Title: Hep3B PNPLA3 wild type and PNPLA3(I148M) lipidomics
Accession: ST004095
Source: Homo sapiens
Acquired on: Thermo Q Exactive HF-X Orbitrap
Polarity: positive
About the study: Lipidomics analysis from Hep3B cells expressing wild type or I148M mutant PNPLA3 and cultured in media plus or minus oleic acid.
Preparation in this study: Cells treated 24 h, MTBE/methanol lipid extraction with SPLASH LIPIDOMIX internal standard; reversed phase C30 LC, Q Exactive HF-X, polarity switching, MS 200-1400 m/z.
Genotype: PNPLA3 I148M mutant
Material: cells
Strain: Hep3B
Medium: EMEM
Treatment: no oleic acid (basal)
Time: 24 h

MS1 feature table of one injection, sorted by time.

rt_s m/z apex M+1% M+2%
1090 622.6496 1.2e6 46 -
1090 833.5841 1.1e6 60 -
1090 868.6784 9.5e5 57 -
1090 796.6977 6.4e5 - -
1090 674.6448 6.1e5 62 -
1092 652.6601 2.8e6 41 10
1092 711.5685 2.3e6 56 12
1092 880.6761 1.3e6 52 -
1092 1393.9130 9.7e5 87 42
1092 671.5755 8.4e5 52 -
1092 854.6994 8.4e5 63 -
1092 706.6139 8.0e5 - -
1092 828.6821 6.7e5 - -
1092 1371.9324 1.5e6 91 37
1093 1438.9745 1.6e6 90 -
1094 1276.3535 1.1e6 123 -
1094 864.7077 8.2e5 - -
1095 838.6916 1.8e6 54 -
1095 865.7666 1.8e6 - -
1095 869.7208 1.0e6 34 -
1097 788.6758 2.0e6 52 -
1097 681.5939 7.5e5 49 -
1097 919.7367 6.8e5 - -
1097 793.6317 6.2e5 45 -
1098 1397.9484 2.2e6 83 37
1098 938.7808 1.4e6 87 -
1098 838.7484 1.4e6 56 -
1098 908.7900 1.3e6 63 23
1098 941.7966 9.8e5 - -
1098 573.4875 8.2e5 40 -
1098 943.7367 7.8e5 - -
1098 965.7968 6.7e5 69 -
1099 1419.9269 1.4e6 88 50
1099 912.7642 8.7e5 - -
1099 708.6979 8.3e5 58 -
1100 664.6606 6.3e6 - -
1100 646.6498 4.4e6 51 16
1100 665.6548 4.0e6 - -
1100 1464.9901 2.2e6 94 -
1100 856.6752 6.2e5 - -
1101 759.5911 1.1e6 - -
1101 661.6123 9.7e5 46 -
1101 313.2735 9.5e5 - -
1101 467.4093 8.0e5 - -
1102 696.6500 5.2e6 49 13
1102 712.6447 5.1e6 54 18
1102 722.6655 2.9e6 51 16
1102 743.6156 2.7e6 55 15
1102 423.3829 1.5e6 27 -
1102 717.6102 1.1e6 43 -
1102 493.4247 1.1e6 49 -
1102 727.6198 1.1e6 56 -
1103 652.6600 1.9e6 50 -
1103 890.7226 9.6e5 61 -
1103 897.7526 7.0e5 - -
1104 866.7794 4.4e6 75 24
1104 871.7357 2.7e6 - -
1104 893.7934 2.0e6 61 18
1104 1376.9595 7.5e5 92 49
1105 898.7245 4.0e6 57 -
1105 940.7384 2.4e6 51 -
1105 549.4875 1.7e6 38 -
1105 916.7387 1.0e6 73 -
1105 846.7274 7.8e5 - -
1106 840.7636 2.1e6 52 -
1106 966.7541 1.8e6 73 30
1106 1423.9630 1.7e6 90 40
1106 1492.0085 1.4e6 - -
1106 902.8181 1.3e6 74 -
1106 662.6808 1.2e6 52 -
1106 891.7802 1.2e6 - -
1106 876.8024 1.2e6 82 -
1106 687.5711 1.2e6 61 -
1106 551.5035 1.0e6 43 -
1106 1032.8201 7.6e5 - -
1106 384.3253 7.5e5 - -
1106 605.5496 6.1e5 51 -
1107 369.3513 3.5e6 31 -
1107 1445.9414 9.4e5 93 73
1108 1058.8355 1.7e6 66 24
1108 838.7489 9.7e5 - -
1111 840.7072 6.7e6 69 28
1111 814.6913 6.2e6 - -
1111 1402.9751 2.3e6 88 42
1111 819.6462 1.1e6 52 -
1111 670.6336 7.7e5 63 -
1111 704.6893 7.0e5 61 -
1112 872.7101 8.1e6 59 16
1112 1467.0049 6.8e6 89 -
1112 864.7643 2.8e6 - -
1112 804.6824 2.8e6 47 -
1112 830.6976 2.1e6 50 -
1112 887.6887 1.7e6 58 -
1112 903.6617 1.7e6 67 29
1112 914.7802 1.6e6 59 -
1112 865.7095 1.5e6 - -
1112 776.7480 1.1e6 48 -
1112 909.7431 1.0e6 63 -
1112 845.6608 1.0e6 - -
1112 1450.9816 8.3e5 - -
1112 907.7296 6.6e5 83 -
1112 383.3305 1.9e6 - -
1113 1491.0059 1.5e6 - -
1113 1351.3735 1.3e6 98 84
1113 811.6218 1.1e6 58 25
1113 888.7635 9.3e5 88 -
1113 1350.3718 8.5e5 - -
1114 795.6468 3.8e6 52 15
1114 1428.9903 2.2e6 77 41
1114 871.7347 1.1e6 - -
1114 367.3356 7.3e5 37 -
1114 576.5063 6.4e5 - -
1115 636.6650 7.8e6 50 12
1115 769.6312 5.1e6 54 16
1115 743.6142 2.7e6 55 14
1115 1364.9589 2.6e6 74 36
1115 549.4873 1.6e6 - -
1115 820.7019 9.7e5 47 -
1116 785.6059 1.5e6 - -
1116 840.7632 1.0e6 61 -
1116 658.6469 8.1e5 45 -
1116 523.4718 7.3e5 35 -
1117 1395.9274 1.3e6 84 -
1119 847.6976 3.0e6 31 -
1119 1373.9481 2.4e6 89 42
1119 802.6937 6.7e5 72 -
1120 916.7384 2.8e6 65 -
1120 890.7793 1.4e6 - -
1120 1517.0212 8.3e5 102 -
1120 700.6575 6.5e6 52 -
1120 942.7540 4.1e6 67 29
1120 722.7125 2.7e6 50 12
1120 716.6306 8.8e5 - -
1120 947.7110 6.6e5 66 -
1121 846.6948 6.2e6 - -
1121 865.7672 1.3e6 - -
1121 1455.0046 1.1e6 91 42
1122 1399.9637 5.0e6 90 46
1122 369.3513 4.7e6 30 -
1122 1421.9407 2.5e6 89 -
1122 941.8031 1.6e6 - -
1122 838.7484 7.6e5 63 -
1123 940.7967 7.5e5 - -
1124 663.5705 1.7e6 52 -
1124 922.7227 1.5e6 - -
1124 757.6307 1.1e6 63 -
1124 730.6125 6.6e5 - -
1125 871.6779 5.4e6 - -
1125 726.6599 1.8e6 53 23
1125 887.6515 1.7e6 61 -
1125 828.7095 1.1e6 - -
1125 277.2160 1.1e6 - -
1125 685.5537 8.1e5 42 -
1125 521.4561 7.3e5 - -
1126 778.6913 8.1e6 53 19
1126 752.6757 6.1e6 55 17
1126 845.6624 3.9e6 - -
1126 861.6365 1.3e6 62 -
1126 913.6679 1.2e6 60 -
1126 295.2265 1.1e6 - -
1126 338.3413 9.8e5 - -
1126 896.7392 8.8e5 - -
1127 897.6938 3.2e6 51 -
1127 967.8191 2.6e6 - -
1128 776.7486 8.2e5 - -
1128 1447.9565 2.7e6 74 51
1128 918.8085 1.1e6 - -
1128 916.7939 1.0e6 86 -
1128 764.7466 6.1e5 - -
1129 1425.9782 5.9e6 89 43
1129 1493.0210 4.0e6 92 -
1129 573.4871 1.3e6 34 -
1129 920.8226 1.1e6 - -
1129 790.7604 1.1e6 60 -
1129 922.8273 9.3e5 - -
1129 883.7337 7.5e5 34 -
1130 894.8097 3.6e6 71 23
1130 892.7941 3.4e6 73 -
1130 577.5185 2.6e6 45 -
1130 919.8101 1.1e6 - -
1130 1425.3918 9.3e5 96 76
1130 878.7780 8.8e5 55 -
1130 900.7699 7.4e5 - -
1131 858.6932 2.2e6 56 17
1131 868.7937 2.1e6 58 15
1131 855.7266 1.2e6 - -
1131 994.7855 1.1e6 90 75
1131 551.5032 1.0e6 46 -
1131 873.7523 6.4e5 - -
1132 919.7554 6.2e6 - -
1132 968.7695 4.5e6 86 37
1132 1404.9896 2.9e6 86 37
1132 866.7790 2.3e6 61 -
1132 840.7631 6.0e5 - -
1133 923.7146 1.3e6 55 -
1133 682.6151 6.7e5 - -
1133 973.7255 6.3e5 76 -
1134 942.7544 8.2e6 65 -
1134 947.7102 1.4e6 67 -
1134 800.6858 7.8e5 - -
1135 804.7104 5.0e6 68 -
1135 1451.9943 2.4e6 83 33
1135 1473.9720 1.2e6 102 69
1135 809.6625 1.1e6 52 -
1135 599.5029 7.0e5 - -
1136 968.8236 1.7e6 60 29
1136 783.6457 1.4e6 54 -
1136 680.6909 9.2e5 51 -
1137 1431.0055 4.4e6 89 43
1137 921.8238 1.4e6 - -
1138 847.6760 4.1e6 57 -
1138 899.7654 1.5e6 - -
1138 942.8087 1.5e6 53 -
1138 863.6510 1.4e6 61 31
1138 837.6366 1.3e6 67 -
1139 821.6626 4.2e6 58 -
1139 896.7105 1.5e6 58 -
1139 956.7680 7.3e5 - -
1139 747.6612 7.1e5 - -
1140 873.6951 3.5e6 62 27
1140 868.7921 1.8e6 48 -
1140 889.6679 1.3e6 68 33
1140 924.7673 1.2e6 67 -
1140 873.7508 7.8e5 - -
1140 901.7125 6.3e5 - -
1142 880.7160 5.6e6 - -
1142 1457.0204 3.1e6 90 35
1142 882.7253 1.5e6 - -
1142 1375.9638 8.4e5 - -
1143 367.3355 1.3e6 - -
1143 709.6230 7.2e5 - -
1143 774.6617 6.5e5 - -
1144 813.6365 6.4e6 51 19
1144 848.7325 5.1e6 50 18
1144 1546.3193 2.4e6 104 63
1144 576.5061 2.3e6 - -
1144 808.7392 2.1e6 69 -
1144 1572.3357 1.7e6 107 72
1144 904.8308 8.5e5 - -
1144 297.2420 8.5e5 - -
1144 898.7179 7.0e5 - -
1144 944.7694 6.1e6 78 -
1144 787.6216 4.7e6 65 24
1144 467.4091 4.3e6 32 -
1144 1541.3644 4.1e6 115 73
1144 1567.3810 3.0e6 124 84
1144 1489.3329 2.0e6 92 59
1144 1423.9557 1.9e6 72 -
1144 1520.3052 1.7e6 100 75
1144 682.6135 1.5e6 - -
1144 1366.9749 1.5e6 79 37
1144 1593.3953 1.3e6 154 106
1144 1376.9676 9.2e5 - -
1144 279.2314 9.1e5 - -
1144 1396.0003 7.8e5 - -
1144 786.2232 7.5e5 - -
1144 204.0976 6.8e5 - -
1144 760.5234 6.2e5 - -
1144 772.9337 6.2e5 - -
1144 1562.2948 6.0e5 101 -
1145 549.4874 8.1e6 36 -
1145 493.4246 7.7e6 36 -
1145 1392.9893 6.4e6 75 35
1145 994.7845 5.2e6 76 39
1145 822.7159 4.5e6 64 19
1145 906.7540 4.4e6 63 25
1145 745.6294 3.8e6 42 -
1145 1402.9810 3.7e6 39 -
1145 1515.3487 3.6e6 116 65
1145 854.7223 2.2e6 80 -
1145 761.6036 1.3e6 69 -
1145 964.9089 1.2e6 - -
1145 1494.2872 8.6e5 - -
1145 878.8158 7.9e5 - -
1145 339.2891 6.3e5 - -
1146 523.4724 3.7e6 47 -
1146 520.5085 3.6e6 29 -
1146 839.6518 3.2e6 60 25
1146 724.6814 2.7e6 70 -
1146 214.4657 1.3e6 - -
1146 688.6251 1.2e6 - -
1146 1500.4066 8.8e5 - -
1146 802.7640 8.8e5 61 -
1146 451.4141 8.2e5 - -
1146 1598.3510 7.8e5 122 99
1146 504.0404 7.4e5 - -
1146 1619.4099 7.2e5 92 -
1146 776.7491 6.3e5 - -
1147 804.7784 3.2e6 75 30
1147 874.7485 2.6e6 72 24
1147 778.7629 2.2e6 64 -
1147 750.6965 1.4e6 51 -
1148 1401.9792 4.0e6 - -
1148 944.8229 6.1e5 - -
1149 912.7638 6.3e5 - -
1150 830.7245 4.2e6 59 -
1151 1427.9936 7.4e6 91 38
1151 1495.0359 3.3e6 82 -
1151 1449.9714 2.8e6 90 -
1151 573.4872 2.3e6 37 -
1151 893.7414 1.5e6 - -
1151 518.4928 1.1e6 - -
1151 1624.3685 6.2e5 96 -
1152 900.7129 2.4e6 40 -
1152 889.6673 1.8e6 70 43
1152 932.7698 1.7e6 63 -
1152 882.7588 9.4e5 - -
1152 1645.4211 8.0e5 67 -
1152 1670.4314 7.5e5 - -
1152 873.6945 5.1e6 70 -
1152 847.6767 3.5e6 57 -
1152 601.5184 3.2e6 41 -
1152 719.6488 1.2e6 37 -
1152 865.6630 1.1e6 66 39
1152 863.6502 8.9e5 - -
1152 860.7095 6.0e5 - -
1153 925.7699 8.0e5 - -
1153 930.8480 6.5e5 - -
1155 603.5330 1.2e6 50 -
1155 799.2690 6.2e5 - -
1156 577.5184 5.6e6 36 8
1156 1454.0092 3.8e6 77 40
1156 519.4403 3.3e6 47 -
1156 1475.9856 2.0e6 80 54
1156 698.6651 1.5e6 43 -
1156 494.4279 1.2e6 - -
1156 425.3985 6.3e5 - -
1157 901.6462 3.2e6 71 23
1157 535.3780 1.7e6 39 -
1157 671.5022 1.7e6 - -
1157 781.6127 1.6e6 69 -
1157 467.3150 1.6e6 - -
1157 1655.3896 1.6e6 122 66
1157 739.5673 1.5e6 - -
1157 399.2518 1.5e6 - -
1157 645.4877 1.3e6 - -
1157 714.5532 1.2e6 - -
1157 509.3623 1.2e6 - -
1157 591.4401 1.1e6 - -
1157 441.2990 1.1e6 - -
1157 1681.4059 9.7e5 89 -
1157 727.5652 9.6e5 - -
1157 455.3149 9.4e5 - -
1157 313.2733 9.4e5 - -
1157 577.4247 8.8e5 - -
1157 659.5099 8.7e5 - -
1157 664.6960 8.6e5 - -
1158 936.7426 3.5e6 70 23
1158 603.4401 1.7e6 39 -
1158 975.7411 1.7e6 53 -
1158 713.5491 1.5e6 - -
1158 246.2424 6.9e5 - -
1158 523.3776 6.8e5 - -
1158 1708.4236 6.3e5 - -
1158 1230.1677 6.2e5 - -
1158 982.7868 6.0e5 - -
1158 613.5698 5.9e5 - -
1159 996.8004 7.0e6 96 48
1159 551.5030 3.7e6 39 -
1159 892.7943 2.0e6 55 -
1159 787.6214 1.8e6 - -
1159 1250.1349 1.5e6 79 -
1159 1267.1565 1.3e6 71 -
1159 419.3151 1.3e6 - -
1159 959.7893 9.8e5 - -
1159 1415.9928 6.7e5 - -
1159 856.7384 5.8e6 64 -
1159 949.7251 2.4e6 59 33
1159 761.5868 1.0e6 - -
1159 1001.7541 6.2e5 - -
1160 1433.0204 3.7e6 94 45
1160 1407.0043 1.5e6 63 30
1160 599.5030 1.2e6 - -
1160 384.3253 1.0e6 - -
1160 958.7850 7.8e5 - -
1160 1574.4284 7.2e5 - -
1160 991.7146 7.0e5 - -
1160 536.4373 6.9e5 - -
1161 849.6936 6.7e6 61 -
1161 1023.8178 1.2e6 - -
1161 866.7797 1.1e6 - -
1161 1566.4175 7.5e5 - -
1161 886.7838 6.2e5 - -
1162 811.6777 4.9e6 65 32
1162 1497.0499 2.8e6 80 -
1162 865.6671 2.1e6 58 -
1162 862.7475 1.8e6 - -
1162 828.6545 1.2e6 - -
1162 790.6917 9.7e5 51 -
1162 688.5203 9.0e5 - -
1162 962.8125 6.8e5 96 -
1162 1239.1295 6.2e5 - -
1162 890.7768 6.2e5 - -
1163 941.6992 3.7e6 70 -
1163 535.4713 3.1e6 31 -
1163 561.4872 2.3e6 - -
1163 976.7938 2.1e6 62 -
1163 545.4557 1.6e6 - -
1163 900.7640 1.4e6 76 -
1163 801.6364 1.4e6 - -
